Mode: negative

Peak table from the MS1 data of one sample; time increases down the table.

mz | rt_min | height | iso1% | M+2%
482.906 | 1.62 | 2.4e1 | - | -
250.856 | 1.62 | 1.1e1 | - | -
868.959 | 1.63 | 6.8e1 | - | -
360.156 | 1.64 | 5.4e1 | - | -
457.950 | 1.64 | 3.9e1 | 49 | -
483.923 | 1.64 | 2.3e1 | - | -
428.958 | 1.65 | 6.8e1 | - | -
1153.003 | 1.65 | 3.8e1 | 100 | -
606.876 | 1.65 | 3.5e1 | - | -
509.924 | 1.65 | 2.3e1 | - | -
776.976 | 1.65 | 1.6e1 | - | -
871.918 | 1.65 | 1.4e1 | - | -
180.000 | 1.66 | 4.2e1 | - | -
1128.031 | 1.66 | 3.4e1 | - | -
226.885 | 1.66 | 1.9e1 | - | -
638.115 | 1.66 | 1.7e1 | - | -
227.027 | 1.67 | 6.2e1 | - | -
1102.054 | 1.67 | 4.0e1 | - | -
359.142 | 1.67 | 2.2e1 | - | -
330.993 | 1.67 | 1.8e1 | - | -
688.032 | 1.67 | 1.4e1 | - | -
892.171 | 1.67 | 9.5e0 | - | -
767.976 | 1.67 | 6.9e1 | 35 | -
358.714 | 1.67 | 4.4e1 | - | -
765.999 | 1.67 | 4.3e1 | - | -
872.954 | 1.67 | 2.2e1 | - | -
330.984 | 1.67 | 2.2e1 | - | -
168.891 | 1.67 | 2.1e1 | - | -
622.986 | 1.67 | 1.2e1 | - | -
900.097 | 1.67 | 6.1e0 | - | -
1135.050 | 1.68 | 4.9e1 | - | -
834.982 | 1.68 | 4.4e1 | - | -
1154.007 | 1.68 | 4.4e1 | 44 | -
266.896 | 1.68 | 4.0e1 | - | -
363.032 | 1.68 | 3.1e1 | - | -
524.959 | 1.68 | 1.5e1 | - | -
1512.058 | 1.68 | 1.4e1 | - | -
195.037 | 1.69 | 7.4e1 | - | -
241.007 | 1.69 | 5.7e1 | - | -
797.015 | 1.69 | 4.5e1 | - | -
